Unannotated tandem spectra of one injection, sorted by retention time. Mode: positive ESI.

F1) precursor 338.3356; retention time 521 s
120.086 = 48; 121.098 = 44; 142.120 = 40; 156.130 = 37
167.180 = 48; 170.150 = 45; 171.143 = 40; 177.836 = 48
197.191 = 54; 198.090 = 46; 219.205 = 44; 226.218 = 39
246.844 = 46; 251.238 = 35; 253.312 = 45; 280.260 = 41
282.269 = 38; 294.299 = 40; 303.308 = 45; 321.322 = 100
322.324 = 40; 333.398 = 47

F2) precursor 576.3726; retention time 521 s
242.935 = 23; 263.130 = 20; 299.199 = 20; 311.285 = 20
313.308 = 27; 319.185 = 27; 387.337 = 20; 408.979 = 20
481.931 = 23; 529.331 = 26; 532.358 = 25; 540.836 = 30
546.382 = 30; 551.712 = 24; 568.860 = 31; 573.212 = 31
573.397 = 100; 573.896 = 98; 574.323 = 21; 574.400 = 78
574.464 = 32; 574.831 = 38

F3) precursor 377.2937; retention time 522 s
175.026 = 5; 239.994 = 12; 308.689 = 11; 368.977 = 10
375.243 = 13; 375.302 = 14; 375.347 = 18; 377.299 = 100

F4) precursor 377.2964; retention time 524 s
77.876 = 65; 157.976 = 62; 239.067 = 81; 251.721 = 94
265.710 = 81; 279.019 = 71; 299.895 = 100; 308.881 = 94
310.900 = 81; 334.824 = 63; 369.448 = 94; 373.249 = 35
374.276 = 33; 375.181 = 73; 375.309 = 89

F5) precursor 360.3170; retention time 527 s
129.041 = 32; 158.938 = 42; 158.965 = 57; 199.001 = 20
226.949 = 100; 243.954 = 54; 255.089 = 38; 256.856 = 50
271.195 = 43; 314.062 = 37; 317.206 = 49; 358.248 = 45
358.282 = 29; 358.308 = 33; 358.361 = 46

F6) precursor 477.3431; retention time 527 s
127.034 = 100; 128.948 = 82; 235.126 = 71; 313.184 = 63
320.678 = 96; 362.927 = 57; 367.144 = 96; 391.272 = 73
393.286 = 61; 409.325 = 71; 413.152 = 86; 413.245 = 73
413.277 = 98; 437.340 = 76; 438.323 = 65; 439.299 = 65
444.285 = 90; 444.789 = 59; 468.348 = 76; 470.724 = 57
473.327 = 65; 474.332 = 67

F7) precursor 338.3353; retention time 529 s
94.088 = 41; 123.119 = 41; 161.141 = 47; 171.159 = 48
177.168 = 47; 198.996 = 34; 208.090 = 36; 227.222 = 34
240.233 = 39; 247.235 = 35; 253.249 = 34; 254.241 = 35
265.246 = 38; 296.290 = 46; 299.292 = 55; 300.305 = 47
303.305 = 100; 305.226 = 47; 318.175 = 38; 319.184 = 45
321.316 = 96; 331.337 = 38

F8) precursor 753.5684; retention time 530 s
147.115 = 52; 214.157 = 80; 226.892 = 61; 226.959 = 77
287.214 = 74; 295.236 = 72; 300.136 = 52; 365.142 = 74
366.129 = 61; 379.252 = 72; 407.287 = 59; 413.264 = 65
416.326 = 56; 430.901 = 62; 502.874 = 62; 543.330 = 61
677.173 = 100; 683.195 = 74; 696.472 = 75; 720.972 = 70
750.638 = 99; 751.565 = 59

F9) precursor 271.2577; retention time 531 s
123.020 = 17; 157.144 = 5; 158.129 = 19; 177.176 = 19
183.880 = 13; 191.160 = 20; 202.034 = 13; 205.201 = 14
209.169 = 22; 209.192 = 6; 232.767 = 22; 233.229 = 23
234.870 = 24; 237.182 = 11; 239.298 = 11; 242.768 = 26
243.232 = 100; 244.184 = 9; 244.237 = 37; 261.237 = 36
271.256 = 21

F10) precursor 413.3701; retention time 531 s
119.102 = 23; 131.082 = 27; 140.863 = 27; 146.072 = 27
157.094 = 19; 159.122 = 26; 199.145 = 31; 233.226 = 53
273.212 = 30; 278.295 = 20; 301.134 = 23; 326.850 = 24
343.265 = 21; 344.254 = 18; 366.764 = 20; 370.374 = 27
393.216 = 33; 395.368 = 19; 396.364 = 19; 411.344 = 79
411.372 = 36; 413.375 = 100

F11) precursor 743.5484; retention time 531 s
176.187 = 90; 263.997 = 96; 297.086 = 98; 336.929 = 82
345.906 = 78; 392.336 = 86; 468.900 = 72; 472.916 = 68
497.914 = 64; 536.680 = 88; 540.888 = 64; 591.377 = 78
685.445 = 76; 686.044 = 92; 687.311 = 92; 708.448 = 96
718.325 = 72; 739.940 = 92; 740.541 = 100; 741.037 = 72
741.680 = 74; 741.998 = 78

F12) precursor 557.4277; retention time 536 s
84.116 = 70; 132.987 = 63; 176.036 = 70; 255.156 = 84
324.128 = 57; 354.904 = 70; 381.889 = 57; 421.459 = 50
468.918 = 59; 486.527 = 80; 489.340 = 50; 491.363 = 64
505.887 = 46; 534.989 = 63; 539.409 = 50; 549.407 = 48
553.893 = 84; 553.965 = 100; 554.274 = 57; 554.388 = 55
555.397 = 68; 555.859 = 63

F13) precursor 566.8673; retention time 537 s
158.959 = 38; 161.078 = 32; 185.951 = 32; 216.866 = 34
226.950 = 62; 227.961 = 40; 251.207 = 29; 255.166 = 37
261.152 = 46; 269.148 = 28; 293.243 = 35; 294.923 = 29
362.924 = 100; 364.940 = 41; 430.916 = 45; 497.382 = 30
501.391 = 33; 525.224 = 38; 547.705 = 34; 564.438 = 47
564.626 = 34; 564.948 = 32

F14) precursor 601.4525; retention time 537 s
158.964 = 52; 182.975 = 82; 193.243 = 59; 301.200 = 56
302.209 = 69; 331.254 = 51; 345.210 = 76; 362.931 = 52
396.451 = 55; 451.303 = 58; 484.483 = 63; 487.343 = 56
526.264 = 61; 533.391 = 100; 534.412 = 62; 543.670 = 55
569.859 = 58; 598.429 = 99; 598.488 = 87; 599.403 = 52
599.441 = 66; 599.878 = 79

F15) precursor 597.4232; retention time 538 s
116.120 = 13; 215.175 = 15; 226.954 = 18; 237.185 = 13
249.073 = 12; 257.959 = 14; 309.284 = 15; 311.297 = 14
324.870 = 13; 327.188 = 15; 385.374 = 15; 430.926 = 14
446.303 = 14; 460.927 = 12; 465.308 = 12; 537.769 = 13
577.429 = 13; 579.503 = 14; 594.435 = 30; 594.468 = 16
595.415 = 15; 597.428 = 100

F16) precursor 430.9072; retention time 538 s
77.987 = 8; 106.073 = 9; 115.054 = 12; 128.067 = 10
136.120 = 10; 137.097 = 9; 143.085 = 12; 157.105 = 9
158.099 = 8; 158.965 = 9; 163.111 = 11; 175.104 = 9
226.949 = 72; 299.072 = 8; 362.230 = 11; 362.924 = 8
373.818 = 12; 392.305 = 8; 393.350 = 17; 411.356 = 17
427.870 = 10; 429.375 = 100

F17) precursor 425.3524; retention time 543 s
78.918 = 71; 199.150 = 44; 215.061 = 69; 243.175 = 54
257.914 = 43; 283.214 = 36; 290.967 = 51; 304.796 = 67
321.981 = 29; 326.234 = 40; 358.237 = 47; 358.271 = 49
380.416 = 74; 393.338 = 51; 397.085 = 63; 397.883 = 57
423.341 = 100

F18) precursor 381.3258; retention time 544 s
82.100 = 62; 105.961 = 45; 152.991 = 100; 158.963 = 86
186.130 = 46; 226.958 = 77; 243.948 = 54; 246.132 = 25
269.010 = 55; 280.237 = 88; 326.375 = 62; 331.276 = 57
337.964 = 77; 376.818 = 52; 378.280 = 54; 379.221 = 91

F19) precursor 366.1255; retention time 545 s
111.962 = 67; 149.133 = 98; 179.120 = 72; 227.960 = 67
228.965 = 72; 243.103 = 100; 244.097 = 63; 252.885 = 59
273.290 = 85; 277.140 = 87; 304.270 = 83; 360.837 = 37
361.340 = 59; 361.938 = 26; 364.084 = 39; 364.426 = 28

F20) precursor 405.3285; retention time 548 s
135.832 = 19; 171.143 = 46; 180.947 = 56; 226.955 = 51
279.218 = 63; 298.769 = 46; 348.398 = 34; 359.304 = 47
365.198 = 29; 368.389 = 64; 376.138 = 54; 401.272 = 76
402.341 = 59; 403.056 = 70; 403.180 = 61; 403.244 = 59
403.284 = 81; 403.325 = 100

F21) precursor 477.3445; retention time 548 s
158.963 = 54; 177.110 = 33; 240.044 = 7; 262.918 = 39
263.131 = 49; 270.969 = 64; 273.030 = 34; 331.254 = 58
339.231 = 70; 361.650 = 49; 367.907 = 30; 407.363 = 91
408.163 = 25; 409.495 = 25; 413.217 = 52; 474.415 = 63
475.250 = 52; 475.328 = 100; 475.392 = 43; 475.690 = 19

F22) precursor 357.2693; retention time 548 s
123.124 = 76; 259.027 = 44; 261.030 = 56; 275.156 = 78
287.197 = 19; 314.295 = 69; 317.195 = 37; 338.407 = 26
355.281 = 100

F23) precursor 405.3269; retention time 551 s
95.083 = 42; 163.139 = 15; 200.960 = 41; 203.065 = 18
226.948 = 51; 268.723 = 35; 284.263 = 30; 335.739 = 5
360.339 = 35; 363.333 = 36; 363.925 = 23; 395.006 = 20
398.661 = 25; 403.188 = 38; 403.312 = 27; 403.357 = 19
405.327 = 100

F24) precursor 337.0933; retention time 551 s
90.053 = 32; 153.128 = 65; 176.105 = 67; 222.910 = 18
254.241 = 68; 289.207 = 52; 295.797 = 60; 303.321 = 83
321.319 = 100; 322.324 = 90; 333.104 = 70; 335.142 = 63
335.207 = 63

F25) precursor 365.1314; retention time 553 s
144.110 = 4; 148.149 = 4; 156.192 = 4; 158.967 = 7
159.971 = 4; 163.214 = 3; 166.791 = 2; 226.951 = 13
227.960 = 3; 237.137 = 2; 249.163 = 2; 260.277 = 3
299.201 = 4; 328.812 = 4; 351.420 = 3; 363.172 = 4
363.203 = 2; 363.245 = 3; 365.136 = 100

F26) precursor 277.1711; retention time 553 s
137.094 = 77; 154.951 = 100; 158.073 = 96; 188.914 = 65

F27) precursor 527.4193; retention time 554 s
107.961 = 44; 144.984 = 38; 184.884 = 51; 226.954 = 51
227.282 = 36; 306.894 = 47; 321.852 = 45; 359.700 = 52
402.305 = 35; 430.917 = 37; 457.356 = 35; 472.860 = 63
477.106 = 50; 483.921 = 67; 491.146 = 54; 494.858 = 48
508.486 = 36; 524.817 = 58; 525.295 = 63; 525.369 = 61
525.424 = 100; 525.853 = 49

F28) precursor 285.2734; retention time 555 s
103.071 = 39; 158.166 = 19; 173.154 = 33; 201.143 = 5
230.111 = 21; 243.885 = 34; 245.046 = 39; 257.245 = 100
258.265 = 42; 259.242 = 41; 263.861 = 33; 283.176 = 12

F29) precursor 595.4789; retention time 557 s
106.951 = 23; 226.949 = 25; 255.045 = 30; 283.261 = 25
291.232 = 24; 392.743 = 21; 456.815 = 33; 498.906 = 23
544.510 = 23; 550.691 = 27; 551.060 = 27; 560.891 = 20
592.403 = 26; 593.369 = 20; 593.435 = 56; 593.452 = 49
593.491 = 27; 593.521 = 36; 593.849 = 23; 593.897 = 27
593.941 = 25; 595.488 = 100

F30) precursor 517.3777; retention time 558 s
158.971 = 35; 233.115 = 100; 235.135 = 39; 242.935 = 35
243.938 = 38; 245.140 = 73; 285.237 = 43; 311.932 = 62
323.157 = 57; 341.044 = 47; 379.922 = 47; 404.908 = 38
446.331 = 45; 448.120 = 39; 513.371 = 45; 514.391 = 42
514.427 = 49; 515.285 = 52; 515.337 = 55; 515.386 = 52
515.457 = 40; 515.556 = 38

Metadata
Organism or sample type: Homo sapiens
Instrument: maXis
Preparation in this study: Moist swabs (50% ethanol), extracted in ethanol-water (1:1); reverse-phase C18 LC, ESI positive, Bruker maXis Impact MS/MS.
Material: skin swab
Method: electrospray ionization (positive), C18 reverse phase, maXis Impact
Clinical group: healthy
Extract: ethanol-water (1:1)
Data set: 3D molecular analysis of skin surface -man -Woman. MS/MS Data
